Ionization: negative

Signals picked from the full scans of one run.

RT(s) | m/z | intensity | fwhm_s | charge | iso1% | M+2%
4 | 134.862 | 9.6e0 | 4 | - | - | -
4 | 136.865 | 7.1e0 | 3 | - | - | -
4 | 175.869 | 3.0e0 | 5 | - | - | -
4 | 168.890 | 2.0e0 | 4 | - | - | -
5 | 130.889 | 2.0e0 | 5 | - | - | -
6 | 147.890 | 3.0e0 | 5 | - | - | -
6 | 126.872 | 2.0e0 | 4 | - | - | -
6 | 132.869 | 7.8e0 | 8 | - | - | -
8 | 101.957 | 2.0e0 | 4 | - | - | -
8 | 173.869 | 1.3e1 | 5 | - | - | -
8 | 118.989 | 6.1e0 | 6 | - | - | -
8 | 122.891 | 3.0e0 | 3 | - | - | -
9 | 134.869 | 1.3e1 | 5 | - | - | -
9 | 129.878 | 4.1e0 | 7 | - | - | -
9 | 152.896 | 5.1e0 | 5 | - | - | -
9 | 112.980 | 3.0e0 | 5 | - | - | -
10 | 188.928 | 3.0e0 | 4 | - | - | -
10 | 114.952 | 2.0e0 | 5 | - | - | -
11 | 262.857 | 8.5e0 | 2 | - | - | -
11 | 136.861 | 5.1e0 | 5 | - | - | -
11 | 221.843 | 4.1e0 | 4 | - | - | -
11 | 190.925 | 7.1e0 | 5 | - | - | -
11 | 187.848 | 3.0e0 | 4 | - | - | -
13 | 183.013 | 1.8e1 | 9 | - | - | -
13 | 134.988 | 1.0e1 | 8 | - | - | -
13 | 115.922 | 3.0e0 | 6 | - | - | -
14 | 161.896 | 5.1e0 | 4 | - | - | -
14 | 129.887 | 4.1e0 | 4 | - | - | -
15 | 162.980 | 1.8e1 | 4 | - | - | -
15 | 125.876 | 1.1e1 | 3 | - | - | -
15 | 156.891 | 5.1e0 | 5 | - | - | -
15 | 183.017 | 1.4e1 | 8 | - | - | -
16 | 118.990 | 8.1e0 | 3 | - | - | -
16 | 172.869 | 6.1e0 | 4 | - | - | -
17 | 229.014 | 3.7e0 | 5 | - | - | -
17 | 100.929 | 3.0e0 | 7 | - | - | -
17 | 145.932 | 6.1e0 | 3 | - | - | -
19 | 162.893 | 6.1e0 | 3 | - | - | -
19 | 170.824 | 3.0e0 | 6 | - | - | -
20 | 152.898 | 5.1e0 | 4 | - | - | -
21 | 134.984 | 1.4e1 | 4 | - | - | -
21 | 206.974 | 1.3e1 | 8 | - | - | -
21 | 162.984 | 1.1e1 | 11 | - | - | -
21 | 122.893 | 4.1e0 | 8 | - | - | -
23 | 134.989 | 1.1e1 | 7 | - | - | -
24 | 183.012 | 1.5e1 | 12 | - | - | -
24 | 136.916 | 4.9e0 | 6 | - | - | -
25 | 124.896 | 4.1e0 | 3 | - | - | -
25 | 116.928 | 1.7e1 | 10 | - | - | -
25 | 160.842 | 7.1e0 | 9 | - | - | -
26 | 125.874 | 8.4e0 | 3 | - | - | -
27 | 100.932 | 4.1e0 | 3 | - | - | -
27 | 135.905 | 3.0e0 | 3 | - | - | -
28 | 103.923 | 8.2e0 | 2 | - | - | -
28 | 145.928 | 6.1e0 | 5 | - | - | -
28 | 105.934 | 3.0e0 | 5 | - | - | -
29 | 190.927 | 9.1e0 | 8 | - | - | -
29 | 122.900 | 4.1e0 | 3 | - | - | -
29 | 116.924 | 1.3e1 | 6 | - | - | -
29 | 259.886 | 2.0e0 | 4 | - | - | -
30 | 123.899 | 2.0e0 | 5 | - | - | -
31 | 117.932 | 5.1e0 | 6 | - | - | -
31 | 159.893 | 4.1e0 | 3 | - | - | -
31 | 163.925 | 2.0e0 | 4 | - | - | -
32 | 134.986 | 1.1e1 | 3 | - | - | -
32 | 146.936 | 1.2e1 | 5 | - | - | -
32 | 180.902 | 4.1e0 | 5 | - | - | -
32 | 582.709 | 3.0e0 | 2 | - | - | -
33 | 183.017 | 1.6e1 | 8 | - | - | -
33 | 172.864 | 4.1e0 | 5 | - | - | -
33 | 102.948 | 2.7e1 | 15 | - | - | -
33 | 178.976 | 7.9e0 | 5 | - | - | -
33 | 150.913 | 7.8e0 | 4 | - | - | -
33 | 186.877 | 2.0e0 | 5 | - | - | -
34 | 218.866 | 7.2e0 | 4 | - | - | -
34 | 206.916 | 3.0e0 | 5 | - | - | -
35 | 118.993 | 1.0e1 | 8 | - | - | -
35 | 103.919 | 8.1e0 | 4 | - | - | -
35 | 135.908 | 3.0e0 | 6 | - | - | -
35 | 160.884 | 5.1e0 | 2 | - | - | -
35 | 226.866 | 2.0e0 | 2 | - | - | -
37 | 146.936 | 1.8e1 | 3 | - | - | -
37 | 125.876 | 1.1e1 | 8 | - | - | -
38 | 180.893 | 8.1e0 | 4 | - | - | -
38 | 162.891 | 8.1e0 | 6 | - | - | -
38 | 188.865 | 2.0e0 | 5 | - | - | -
39 | 116.926 | 1.3e1 | 5 | - | - | -
40 | 162.980 | 2.4e1 | 7 | - | - | -
40 | 424.776 | 3.0e0 | 6 | - | - | -
40 | 178.980 | 1.5e1 | 3 | - | - | -
42 | 118.967 | 3.0e1 | 4 | - | - | -
43 | 1006.761 | 5.5e1 | 3 | 1 | 86 | -
43 | 792.781 | 4.4e1 | 4 | - | - | -
43 | 1366.684 | 2.2e1 | 3 | - | - | -
43 | 777.802 | 5.6e1 | 2 | - | - | -
43 | 891.789 | 5.5e1 | 3 | - | - | -
43 | 972.807 | 5.3e1 | 3 | - | - | -
43 | 1120.745 | 5.0e1 | 3 | - | - | -
43 | 1088.785 | 4.9e1 | 4 | - | - | -
43 | 992.778 | 4.8e1 | 4 | - | - | -
43 | 536.862 | 4.2e1 | 4 | - | - | -
43 | 1234.708 | 4.1e1 | 3 | - | - | -
43 | 636.838 | 3.3e1 | 3 | - | - | -
43 | 1108.763 | 2.8e1 | 4 | - | - | -
43 | 522.868 | 2.6e1 | 4 | - | - | -
43 | 1251.710 | 2.3e1 | 3 | - | - | -
43 | 305.921 | 2.2e1 | 4 | - | - | -
43 | 788.769 | 1.8e1 | 3 | - | - | -
44 | 878.808 | 5.6e1 | 3 | - | - | -
44 | 535.857 | 5.5e1 | 4 | - | - | -
44 | 1005.763 | 5.3e1 | 3 | - | - | -
44 | 1004.764 | 4.7e1 | 3 | - | - | -
44 | 406.911 | 4.2e1 | 4 | - | - | -
44 | 420.894 | 4.1e1 | 4 | - | - | -
44 | 847.818 | 4.1e1 | 3 | - | - | -
44 | 1121.765 | 3.0e1 | 3 | - | - | -
44 | 102.987 | 2.9e1 | 4 | - | - | -
44 | 916.749 | 1.7e1 | 3 | - | - | -
44 | 803.765 | 1.6e1 | 3 | - | - | -
44 | 426.915 | 5.3e1 | 3 | - | - | -
44 | 102.972 | 3.4e1 | 3 | - | - | -
45 | 228.966 | 3.7e1 | 5 | - | - | -
52 | 102.056 | 5.8e1 | 3 | - | - | -
53 | 176.934 | 2.4e1 | 4 | - | - | -
53 | 394.942 | 4.0e1 | 4 | - | - | -
53 | 352.090 | 3.8e1 | 2 | - | - | -
56 | 607.074 | 5.3e1 | 4 | - | - | -
57 | 835.103 | 5.8e1 | 2 | - | - | -
57 | 161.044 | 4.5e1 | 4 | - | - | -
57 | 129.019 | 4.3e1 | 5 | - | - | -
58 | 957.078 | 5.8e1 | 6 | - | - | -
58 | 492.992 | 5.5e1 | 3 | - | - | -
58 | 653.060 | 4.5e1 | 5 | - | - | -
58 | 571.962 | 5.7e1 | 5 | - | - | -
58 | 945.102 | 5.4e1 | 7 | - | - | -
58 | 477.028 | 5.3e1 | 10 | - | - | -
58 | 360.718 | 3.9e1 | 4 | - | - | -
58 | 333.056 | 3.5e1 | 3 | - | - | -
59 | 362.717 | 3.6e1 | 4 | - | - | -
59 | 549.054 | 3.5e1 | 4 | - | - | -
59 | 195.908 | 2.3e1 | 6 | - | - | -
59 | 576.003 | 3.1e1 | 5 | - | - | -
59 | 523.955 | 2.6e1 | 6 | - | - | -
60 | 651.034 | 2.9e1 | 5 | - | - | -
60 | 561.000 | 2.0e1 | 3 | - | - | -
60 | 116.927 | 1.8e1 | 9 | - | - | -
60 | 194.928 | 5.3e1 | 4 | - | - | -
60 | 368.815 | 4.7e1 | 6 | - | - | -
60 | 748.895 | 3.4e1 | 4 | - | - | -
60 | 725.890 | 2.8e1 | 7 | - | - | -
61 | 712.918 | 3.8e1 | 5 | - | - | -
61 | 738.929 | 3.5e1 | 5 | - | - | -
61 | 846.858 | 2.9e1 | 4 | - | - | -
61 | 504.737 | 2.5e1 | 4 | - | - | -
61 | 675.951 | 2.4e1 | 3 | - | - | -
61 | 628.906 | 2.4e1 | 5 | - | - | -
61 | 872.998 | 2.2e1 | 6 | - | - | -
61 | 163.060 | 1.7e1 | 4 | - | - | -
61 | 567.167 | 1.5e1 | 2 | - | - | -
61 | 111.007 | 1.0e1 | 8 | - | - | -
62 | 535.026 | 5.1e1 | 6 | - | - | -
62 | 117.020 | 1.2e1 | 6 | - | - | -
62 | 186.858 | 1.1e1 | 4 | - | - | -
62 | 606.073 | 5.2e1 | 4 | - | - | -
62 | 627.920 | 2.4e1 | 3 | - | - | -
62 | 145.056 | 1.1e1 | 5 | - | - | -
63 | 535.039 | 3.7e1 | 10 | - | - | -
63 | 286.808 | 2.3e1 | 5 | - | - | -
63 | 197.914 | 2.2e1 | 5 | - | - | -
63 | 346.819 | 1.7e1 | 4 | - | - | -
63 | 643.173 | 1.5e1 | 8 | - | - | -
63 | 310.939 | 1.3e1 | 7 | - | - | -
63 | 216.916 | 9.1e0 | 4 | - | - | -
63 | 492.993 | 3.9e1 | 4 | - | - | -
63 | 112.990 | 2.6e1 | 5 | - | - | -
63 | 604.052 | 1.8e1 | 6 | - | - | -
63 | 716.923 | 1.6e1 | 7 | - | - | -
63 | 406.765 | 1.2e1 | 4 | - | - | -
64 | 568.036 | 2.4e1 | 6 | - | - | -
65 | 137.008 | 5.1e1 | 28 | - | - | -
65 | 132.868 | 1.2e1 | 6 | - | - | -
65 | 173.008 | 4.1e1 | 10 | - | - | -
65 | 399.941 | 2.5e1 | 7 | - | - | -
65 | 541.128 | 1.2e1 | 3 | - | - | -
66 | 145.015 | 1.4e1 | 9 | - | - | -
66 | 431.007 | 7.1e0 | 4 | - | - | -
66 | 407.013 | 1.1e1 | 4 | - | - | -
67 | 134.865 | 1.0e1 | 4 | - | - | -
67 | 124.989 | 6.1e0 | 5 | - | - | -
67 | 322.852 | 1.8e1 | 5 | - | - | -
67 | 523.968 | 1.6e1 | 8 | - | - | -
68 | 618.955 | 1.2e1 | 5 | - | - | -
68 | 574.976 | 1.0e1 | 5 | - | - | -
68 | 134.018 | 1.0e1 | 5 | - | - | -
68 | 656.059 | 7.1e0 | 4 | - | - | -
69 | 439.072 | 4.5e1 | 3 | - | - | -
69 | 587.117 | 1.2e1 | 4 | - | - | -
69 | 295.895 | 1.0e1 | 5 | - | - | -
69 | 566.144 | 3.8e1 | 6 | - | - | -
69 | 603.134 | 2.3e1 | 3 | - | - | -
